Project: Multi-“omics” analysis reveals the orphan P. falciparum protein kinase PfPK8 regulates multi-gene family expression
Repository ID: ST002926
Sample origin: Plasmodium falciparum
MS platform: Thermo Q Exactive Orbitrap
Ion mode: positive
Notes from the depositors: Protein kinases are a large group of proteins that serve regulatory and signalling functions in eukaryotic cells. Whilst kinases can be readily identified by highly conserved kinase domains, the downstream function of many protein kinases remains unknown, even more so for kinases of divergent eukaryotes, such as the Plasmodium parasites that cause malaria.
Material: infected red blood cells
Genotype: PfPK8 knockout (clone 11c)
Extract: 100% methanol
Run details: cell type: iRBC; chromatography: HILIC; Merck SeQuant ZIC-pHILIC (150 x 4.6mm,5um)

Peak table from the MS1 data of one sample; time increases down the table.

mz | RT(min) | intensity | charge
646.741 | 4.32 | 1.0e6 | -
725.082 | 4.32 | 1.0e6 | -
298.274 | 4.32 | 7.3e5 | -
680.727 | 4.34 | 1.4e6 | -
763.481 | 4.34 | 1.4e6 | -
628.213 | 4.34 | 1.2e6 | -
641.852 | 4.34 | 1.1e6 | -
628.398 | 4.34 | 7.7e5 | -
739.574 | 4.35 | 1.4e6 | -
802.629 | 4.35 | 1.4e6 | -
724.955 | 4.35 | 1.2e6 | -
631.733 | 4.35 | 1.1e6 | -
744.470 | 4.35 | 1.1e6 | -
769.481 | 4.35 | 1.1e6 | -
757.975 | 4.35 | 9.6e5 | -
276.180 | 4.35 | 9.4e5 | -
729.793 | 4.35 | 7.1e5 | -
471.373 | 4.35 | 6.4e5 | -
616.389 | 4.35 | 6.4e5 | -
612.103 | 4.35 | 5.5e5 | -
693.726 | 4.35 | 4.0e5 | -
128.070 | 4.35 | 3.9e5 | -
645.108 | 4.37 | 1.5e6 | -
636.903 | 4.37 | 1.5e6 | -
675.926 | 4.37 | 1.3e6 | -
797.587 | 4.37 | 6.7e5 | -
658.818 | 4.38 | 1.2e6 | -
617.170 | 4.38 | 9.5e5 | -
785.869 | 4.38 | 8.7e5 | -
664.670 | 4.38 | 8.3e5 | -
628.581 | 4.38 | 7.0e5 | -
769.231 | 4.38 | 6.8e5 | -
671.423 | 4.40 | 1.5e6 | -
689.234 | 4.40 | 1.2e6 | -
627.064 | 4.40 | 1.1e6 | -
734.461 | 4.40 | 9.5e5 | -
675.427 | 4.40 | 9.4e5 | -
86.066 | 4.40 | 8.8e5 | -
603.882 | 4.40 | 4.2e5 | -
671.623 | 4.41 | 1.5e6 | -
719.895 | 4.41 | 1.4e6 | -
667.122 | 4.41 | 1.3e6 | -
649.409 | 4.41 | 5.8e5 | -
388.251 | 4.41 | 3.4e5 | -
689.635 | 4.43 | 1.4e6 | -
658.314 | 4.43 | 1.4e6 | -
761.443 | 4.43 | 1.3e6 | -
622.284 | 4.43 | 1.2e6 | -
617.280 | 4.43 | 1.2e6 | -
669.924 | 4.43 | 1.1e6 | -
704.999 | 4.43 | 1.1e6 | -
758.226 | 4.43 | 1.0e6 | -
693.937 | 4.43 | 1.0e6 | -
612.388 | 4.43 | 9.9e5 | -
656.137 | 4.43 | 8.8e5 | -
689.556 | 4.43 | 8.7e5 | -
706.593 | 4.43 | 5.7e5 | -
800.619 | 4.43 | 4.9e5 | -
762.518 | 4.43 | 4.8e5 | -
190.269 | 4.43 | 4.6e5 | -
676.529 | 4.45 | 1.4e6 | -
664.419 | 4.45 | 1.4e6 | -
736.086 | 4.45 | 1.3e6 | -
739.690 | 4.45 | 1.2e6 | -
729.682 | 4.45 | 1.2e6 | -
791.246 | 4.45 | 1.1e6 | -
641.962 | 4.45 | 1.1e6 | -
644.225 | 4.45 | 1.0e6 | -
618.691 | 4.45 | 1.0e6 | -
262.164 | 4.45 | 9.9e5 | -
746.968 | 4.45 | 8.4e5 | -
769.105 | 4.45 | 7.5e5 | -
735.962 | 4.46 | 1.5e6 | -
626.840 | 4.46 | 1.5e6 | -
720.009 | 4.46 | 1.3e6 | -
664.545 | 4.46 | 9.6e5 | -
802.129 | 4.46 | 8.8e5 | -
693.533 | 4.46 | 7.7e5 | -
684.831 | 4.48 | 1.5e6 | -
621.837 | 4.48 | 1.0e6 | -
203.127 | 4.48 | 9.8e5 | -
672.424 | 4.48 | 9.6e5 | -
631.797 | 4.48 | 6.3e5 | -
789.541 | 4.48 | 4.4e5 | -
614.488 | 4.49 | 1.3e6 | -
650.113 | 4.49 | 1.3e6 | -
744.248 | 4.49 | 6.9e5 | -
741.590 | 4.51 | 1.4e6 | -
729.576 | 4.51 | 1.4e6 | -
689.538 | 4.51 | 1.3e6 | -
644.407 | 4.51 | 1.2e6 | -
628.202 | 4.51 | 1.0e6 | -
665.752 | 4.51 | 9.5e5 | -
636.219 | 4.51 | 8.4e5 | -
695.772 | 4.51 | 8.2e5 | -
779.988 | 4.51 | 8.2e5 | -
672.125 | 4.51 | 7.8e5 | -
632.592 | 4.51 | 7.7e5 | -
691.935 | 4.51 | 7.1e5 | -
641.586 | 4.51 | 5.7e5 | -
